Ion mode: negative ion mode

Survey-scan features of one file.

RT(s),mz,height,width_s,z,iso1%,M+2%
677,195.811,7.5e1,20,-,-,-
692,195.813,6.3e1,5,-,-,-
697,197.808,8.2e1,73,-,-,-
706,172.832,7.2e1,39,-,-,-
713,160.843,6.4e1,30,-,-,-
716,195.811,6.9e1,9,-,-,-
729,168.839,5.9e1,16,-,-,-
732,115.920,6.0e1,65,-,-,-
734,172.831,7.8e1,29,-,-,-
752,485.286,6.0e1,8,-,-,-
753,168.838,6.9e1,15,-,-,-
754,168.836,6.8e1,9,-,-,-
762,197.811,7.0e1,5,-,-,-
772,197.811,6.1e1,4,-,-,-
777,263.164,6.5e1,4,-,-,-
780,485.284,1.0e2,20,-,-,-
787,485.276,8.6e1,5,1,38,-
793,263.165,1.4e2,13,-,-,-
798,170.835,1.1e2,4,-,-,-
802,168.836,7.9e1,40,-,-,-
811,168.836,8.5e1,18,-,-,-
821,172.831,1.0e2,75,-,-,-
831,136.875,6.4e1,9,-,-,-
850,172.828,8.9e1,4,-,-,-
855,170.833,1.4e2,194,-,-,-
857,168.836,9.1e1,90,-,-,-
858,405.264,8.7e1,3,1,38,-
861,134.889,6.2e1,4,-,-,-
864,172.831,1.2e2,9,-,-,-
870,100.931,7.1e1,18,-,-,-
877,655.417,1.4e2,9,1,46,-
877,174.832,6.1e1,7,-,-,-
885,134.888,6.1e1,8,-,-,-
889,901.683,6.1e1,15,-,-,-
897,134.895,6.0e1,5,-,-,-
898,172.831,1.1e2,66,-,-,-
911,168.836,6.9e1,26,-,-,-
913,395.258,1.3e2,7,-,-,-
915,888.696,6.9e1,8,-,-,-
915,915.713,6.5e1,6,-,-,-
916,117.927,6.1e1,23,-,-,-
921,888.685,8.5e1,8,-,-,-
924,902.689,1.2e2,6,-,-,-
924,263.165,7.3e1,21,1,24,-
924,479.366,6.9e1,6,-,-,-
925,170.833,8.4e1,11,-,-,-
925,887.688,1.3e2,20,-,-,-
926,683.501,6.6e1,7,-,-,-
927,116.924,3.0e2,88,-,-,-
927,494.103,6.2e1,13,-,-,-
930,915.713,6.4e1,5,-,-,-
932,627.438,1.0e2,11,1,52,-
932,117.927,6.5e1,7,-,-,-
933,494.100,6.5e1,5,-,-,-
934,451.328,5.9e1,7,-,-,-
935,903.689,8.9e1,11,-,-,-
936,170.833,6.0e1,20,-,-,-
936,485.292,6.1e1,4,-,-,-
936,465.334,6.1e1,9,-,-,-
937,492.103,8.4e1,4,1,31,-
939,381.275,1.0e2,5,-,-,-
940,669.506,6.1e1,5,-,-,-
942,915.696,6.9e1,5,-,-,-
944,197.811,8.1e1,5,-,-,-
948,494.106,1.3e2,12,-,-,-
948,467.322,6.0e1,3,-,-,-
948,492.111,1.1e2,5,-,-,-
949,263.164,9.5e1,38,-,-,-
949,915.706,9.5e1,6,1,69,-
950,492.105,1.3e2,12,-,-,-
950,889.688,7.0e1,14,-,-,-
950,117.925,6.4e1,34,-,-,-
950,697.502,6.2e1,8,1,45,-
951,409.272,8.7e1,3,-,-,-
954,655.502,7.7e1,3,-,-,-
954,701.513,6.2e1,13,-,-,-
955,405.267,2.0e2,123,-,-,-
955,195.811,8.7e1,19,-,-,-
956,451.336,8.5e1,12,1,37,-
957,467.315,4.9e2,7,1,35,-
957,453.334,1.0e2,8,-,-,-
957,915.688,9.8e1,9,-,-,-
957,883.657,7.8e1,19,-,-,-
958,669.515,6.6e1,7,-,-,-
960,916.693,8.3e1,10,-,-,-
961,655.503,2.0e2,10,-,-,-
962,409.276,7.7e1,5,-,-,-
965,424.378,7.3e1,5,-,-,-
965,656.504,9.6e1,4,-,-,-
965,199.807,9.2e1,5,-,-,-
968,846.614,6.5e1,21,-,-,-
969,915.690,1.2e2,6,-,-,-
970,889.686,6.3e1,16,-,-,-
970,451.338,7.9e1,5,-,-,-
970,136.890,6.8e1,14,-,-,-
971,481.331,1.6e2,9,1,38,-
971,810.370,1.3e2,14,-,-,-
972,683.502,1.2e3,15,-,-,-
972,808.367,1.7e2,8,-,-,-
973,845.611,1.0e2,19,-,-,-
973,684.506,6.2e2,15,1,33,-
973,465.334,8.2e1,16,1,37,-
973,219.848,6.8e1,9,-,-,-
974,915.700,1.5e2,20,-,-,-
974,199.803,9.8e1,25,-,-,-
974,845.609,1.0e2,5,1,67,32
974,809.376,8.3e1,17,-,-,-
975,134.893,1.4e2,60,-,-,-
975,627.439,7.9e1,10,1,51,-
975,164.837,6.4e1,37,-,-,-
975,916.690,1.2e2,4,-,-,-
976,451.336,8.5e1,3,-,-,-
977,808.368,1.0e2,8,-,-,-
977,917.687,7.5e1,7,-,-,-
978,572.423,2.3e3,18,1,41,9
979,219.843,8.1e1,16,-,-,-
980,495.341,1.5e2,5,1,33,-
981,845.604,9.1e1,8,-,-,-
982,221.841,6.4e1,18,-,-,-
983,713.477,1.1e2,8,-,-,-
983,846.609,6.6e1,5,-,-,-
984,219.846,7.6e1,6,-,-,-
984,889.690,6.9e1,18,-,-,-
984,697.496,6.8e1,5,-,-,-
985,467.326,7.7e1,4,-,-,-
985,874.675,6.9e1,14,-,-,-
986,495.308,7.6e2,5,1,34,10
986,423.326,1.6e2,4,-,-,-
987,916.700,1.4e2,23,-,-,-
989,711.497,1.4e2,10,1,55,74
989,465.339,1.0e2,9,-,-,-
989,467.330,9.2e1,2,-,-,-
989,889.678,8.2e1,9,-,-,-
990,697.500,7.6e1,3,-,-,-
990,614.459,5.9e1,6,-,-,-
991,930.690,7.9e1,15,-,-,-
991,197.807,2.0e2,45,-,-,-
991,162.839,1.7e2,42,-,-,-
991,509.340,1.0e2,5,-,-,-
991,881.649,9.4e1,4,-,-,-
992,523.342,2.4e2,5,1,35,-
992,195.810,1.6e2,47,-,-,-
992,199.804,1.0e2,27,-,-,-
992,263.162,8.2e1,7,-,-,-
993,160.841,1.7e2,52,-,-,-
994,451.314,1.7e3,4,1,37,-
994,132.868,6.1e1,27,-,-,-
995,930.682,8.8e1,4,-,-,-
995,669.505,1.4e2,6,-,-,-
995,917.680,1.1e2,15,-,-,-
995,873.667,1.0e2,19,-,-,-
996,468.347,9.2e1,5,-,-,-
996,655.501,6.3e1,7,-,-,-
997,1049.750,6.3e1,8,-,-,-
998,670.515,7.3e1,10,-,-,-
999,874.667,7.2e1,26,-,-,-
999,263.165,8.8e1,7,-,-,-
1000,1050.777,6.0e1,4,-,-,-
1000,509.358,6.6e1,3,-,-,-
1001,929.681,1.7e2,17,-,-,-
1001,884.659,1.0e2,11,-,-,-
1001,699.505,7.6e1,9,-,-,-
1001,817.596,6.0e1,4,-,-,-
1001,889.690,9.8e1,17,-,-,-
1001,904.687,8.5e1,35,-,-,-
1001,913.676,6.5e1,6,-,-,-
1002,873.669,1.1e2,15,-,-,-
1002,873.676,9.7e1,7,-,-,-
1003,883.657,1.7e2,54,-,-,-
1004,684.509,1.4e2,8,1,62,-
1004,713.494,1.0e2,9,-,-,-
1004,900.667,7.4e1,8,-,-,-
1005,943.707,6.5e1,18,-,-,-
1005,815.596,9.7e1,12,1,72,-
1005,1005.717,6.9e1,7,-,-,-
1006,914.613,6.3e1,3,-,-,-
1006,698.519,1.0e2,4,-,-,-
1007,881.642,1.7e2,31,1,68,-
1007,671.506,1.2e2,6,1,58,23
1007,884.670,9.5e1,5,-,-,-
1008,871.657,1.1e2,16,-,-,-
1008,918.672,8.2e1,5,-,-,-
1008,437.342,7.2e1,5,-,-,-
1009,900.661,7.9e1,4,-,-,-
1009,1063.760,6.2e1,10,-,-,-
1009,693.521,6.0e1,9,-,-,-
1009,931.682,9.8e1,75,-,-,-
1010,903.685,2.3e2,94,-,-,-
1010,698.509,1.3e2,4,-,-,-
1010,197.810,1.1e2,5,-,-,-
1010,1077.762,8.6e1,12,1,80,-
1010,817.610,6.6e1,8,-,-,-
1010,541.430,6.3e1,5,-,-,-
1010,727.503,6.3e1,8,-,-,-
1011,884.655,9.5e1,3,-,-,-
1011,466.344,6.4e1,7,-,-,-
1011,930.692,1.5e2,40,-,-,-
1011,467.328,1.3e2,6,-,-,-
1011,899.663,1.2e2,21,-,-,-
1011,670.516,1.1e2,17,-,-,-
